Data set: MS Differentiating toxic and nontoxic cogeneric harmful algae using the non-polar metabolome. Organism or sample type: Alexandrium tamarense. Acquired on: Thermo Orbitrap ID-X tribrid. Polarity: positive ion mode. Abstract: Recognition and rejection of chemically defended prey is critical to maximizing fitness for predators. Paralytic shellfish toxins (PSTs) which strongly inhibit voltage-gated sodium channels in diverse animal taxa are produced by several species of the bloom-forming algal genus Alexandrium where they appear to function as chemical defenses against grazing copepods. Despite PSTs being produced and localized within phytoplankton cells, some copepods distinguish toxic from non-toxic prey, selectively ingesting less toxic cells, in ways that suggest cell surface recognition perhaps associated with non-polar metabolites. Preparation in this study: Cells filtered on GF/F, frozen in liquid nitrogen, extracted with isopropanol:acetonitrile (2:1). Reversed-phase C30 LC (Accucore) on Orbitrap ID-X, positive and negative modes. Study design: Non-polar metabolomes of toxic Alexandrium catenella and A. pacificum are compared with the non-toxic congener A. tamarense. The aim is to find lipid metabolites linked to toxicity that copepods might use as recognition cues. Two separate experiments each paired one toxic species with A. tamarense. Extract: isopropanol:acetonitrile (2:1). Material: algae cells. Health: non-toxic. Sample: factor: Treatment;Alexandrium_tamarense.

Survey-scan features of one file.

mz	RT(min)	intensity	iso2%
642.220	1.93	8.8e5	16
438.343	1.93	7.4e5	23
498.400	1.93	7.0e5	-
670.251	1.93	5.2e5	15
581.399	1.94	1.5e6	13
625.193	1.94	1.5e6	14
647.175	1.94	1.5e6	14
1249.379	1.94	9.8e5	55
666.220	1.94	8.1e5	13
402.358	1.94	7.1e5	-
760.542	1.94	6.8e5	-
360.363	1.94	6.7e5	-
454.374	1.94	5.5e5	-
390.255	1.94	5.4e5	-
492.353	1.94	5.1e5	-
502.374	1.95	1.3e6	-
556.384	1.95	6.5e5	-
574.395	1.95	4.5e5	-
410.348	1.95	3.9e5	-
716.516	1.96	1.3e6	-
458.348	1.96	9.5e5	-
394.316	1.96	6.7e5	-
504.389	1.97	2.6e6	-
470.384	1.97	2.3e6	-
337.237	1.97	1.3e6	-
369.264	1.97	1.3e6	-
386.290	1.97	1.1e6	-
373.253	1.97	1.1e6	-
365.269	1.97	8.0e5	-
433.274	1.97	6.1e5	-
391.246	1.97	6.0e5	-
442.353	1.97	5.7e5	-
305.211	1.97	4.9e5	-
656.416	1.97	3.6e5	-
413.301	1.97	3.2e5	-
672.489	1.98	2.4e6	-
325.358	1.98	1.3e6	-
402.300	1.98	4.0e5	-
370.295	1.98	3.6e5	-
590.390	1.99	8.8e5	-
357.242	1.99	4.3e5	-
677.424	2.00	2.2e6	-
840.477	2.00	2.0e6	-
732.484	2.00	5.6e5	-
1001.723	2.01	1.6e6	-
908.652	2.01	5.4e5	-
580.343	2.01	4.7e5	-
350.290	2.01	3.1e5	-
864.626	2.02	7.2e5	-
652.442	2.02	6.5e5	-
1279.247	2.03	7.8e5	-
173.448	2.03	5.7e5	-
739.441	2.03	3.4e5	-
535.321	2.04	3.1e6	6
630.379	2.04	1.6e6	-
570.358	2.04	1.5e6	-
728.425	2.04	1.1e6	-
820.599	2.04	9.9e5	-
978.085	2.04	9.5e5	-
571.342	2.04	5.4e5	-
181.122	2.04	5.4e5	-
630.355	2.04	5.1e5	-
642.421	2.04	5.0e5	-
595.342	2.04	5.0e5	-
662.907	2.04	3.9e5	-
1281.725	2.04	3.6e5	-
732.547	2.04	2.5e6	-
776.573	2.04	1.8e6	-
966.045	2.04	8.0e5	-
517.310	2.04	6.5e5	-
1283.701	2.04	5.6e5	46
463.131	2.04	5.3e5	-
670.453	2.04	4.6e5	-
977.583	2.04	4.4e5	-
377.236	2.04	4.4e5	-
518.313	2.04	4.0e5	-
560.416	2.04	3.1e5	-
662.447	2.04	3.1e5	-
752.474	2.05	1.0e6	-
656.437	2.05	8.2e5	-
602.427	2.05	7.5e5	-
1306.777	2.05	6.5e5	40
978.587	2.05	5.2e5	-
309.242	2.05	5.0e5	-
510.343	2.05	4.9e5	-
980.558	2.05	4.4e5	-
861.581	2.05	4.3e5	-
524.416	2.05	4.2e5	-
604.406	2.05	4.2e5	-
501.340	2.05	4.0e5	-
661.251	2.05	3.8e5	-
341.248	2.05	3.7e5	-
514.363	2.05	3.4e5	-
645.256	2.05	3.2e5	-
719.471	2.06	8.9e5	-
617.384	2.06	3.8e5	-
662.405	2.06	3.6e5	-
615.404	2.07	1.1e6	-
480.390	2.07	8.4e5	-
1313.398	2.07	4.6e5	-
530.348	2.07	3.9e5	-
707.221	2.07	3.6e5	-
173.449	2.07	3.2e5	-
588.411	2.08	1.1e6	-
607.183	2.08	1.0e6	16
457.314	2.08	6.9e5	-
656.235	2.08	6.5e5	-
385.343	2.08	4.5e5	-
516.389	2.09	1.1e6	-
472.363	2.09	9.2e5	-
520.355	2.09	8.5e5	-
562.402	2.09	4.7e5	-
319.334	2.09	3.5e5	-
413.287	2.10	1.1e6	-
436.363	2.10	8.2e5	-
373.253	2.10	7.5e5	-
682.215	2.10	7.3e5	-
671.271	2.10	6.9e5	-
532.384	2.10	6.8e5	-
758.505	2.10	6.5e5	-
659.199	2.10	5.3e5	46
478.410	2.10	4.4e5	-
686.246	2.10	3.7e5	-
561.397	2.10	3.5e5	-
587.321	2.10	3.4e5	-
589.319	2.10	3.3e5	-
473.345	2.11	1.3e6	-
616.406	2.11	1.2e6	-
663.170	2.11	1.1e6	12
640.180	2.11	1.0e6	-
496.421	2.11	1.0e6	-
433.274	2.11	8.3e5	-
630.511	2.11	7.9e5	-
517.371	2.11	7.8e5	-
1281.367	2.11	6.3e5	43
1298.395	2.11	5.9e5	65
540.447	2.11	5.8e5	-
623.177	2.11	5.7e5	-
702.479	2.11	5.3e5	-
960.553	2.11	5.3e5	-
600.411	2.11	5.2e5	-
655.204	2.11	4.2e5	-
1280.360	2.11	3.1e5	-
626.426	2.12	1.2e6	-
635.466	2.12	9.2e5	-
653.477	2.12	6.1e5	-
658.542	2.12	5.6e5	-
886.568	2.12	5.1e5	18
648.522	2.12	5.1e5	-
760.536	2.12	4.3e5	-
676.553	2.12	4.2e5	-
800.604	2.12	3.2e5	-
429.319	2.13	1.7e6	-
452.395	2.13	1.2e6	-
407.337	2.13	8.8e5	-
415.263	2.13	7.1e5	-
1219.782	2.13	5.7e5	-
735.498	2.13	5.3e5	-
730.542	2.13	4.7e5	-
399.377	2.13	4.1e5	-
966.693	2.13	4.1e5	-
664.430	2.13	3.2e5	-
363.311	2.14	2.6e6	-
408.368	2.14	1.8e6	-
618.379	2.14	1.7e6	-
385.292	2.14	1.2e6	-
531.274	2.14	1.0e6	-
548.301	2.14	9.9e5	-
774.515	2.14	8.7e5	-
336.326	2.14	7.0e5	-
632.395	2.14	6.7e5	-
922.667	2.14	5.9e5	-
450.415	2.14	5.4e5	-
900.583	2.14	4.3e5	-
641.225	2.14	3.3e5	-
652.442	2.14	3.3e5	-
425.266	2.15	2.1e6	-
576.332	2.15	7.6e5	-
596.416	2.15	7.3e5	-
364.306	2.15	6.1e5	-
474.778	2.15	5.4e5	-
367.263	2.15	5.0e5	-
696.468	2.15	4.7e5	-
836.533	2.15	4.4e5	-
696.447	2.15	4.2e5	-
675.267	2.15	3.4e5	-
420.311	2.16	2.5e6	-
319.284	2.16	2.2e6	-
336.311	2.16	1.4e6	-
403.284	2.16	1.2e6	-
364.342	2.16	1.1e6	-
870.573	2.16	1.1e6	-
523.795	2.16	9.8e5	-
654.458	2.16	9.2e5	-
852.478	2.16	9.1e5	-
878.641	2.16	8.7e5	-
1055.622	2.16	7.8e5	-
590.351	2.16	7.5e5	-
473.779	2.16	6.1e5	-
690.437	2.16	5.8e5	-
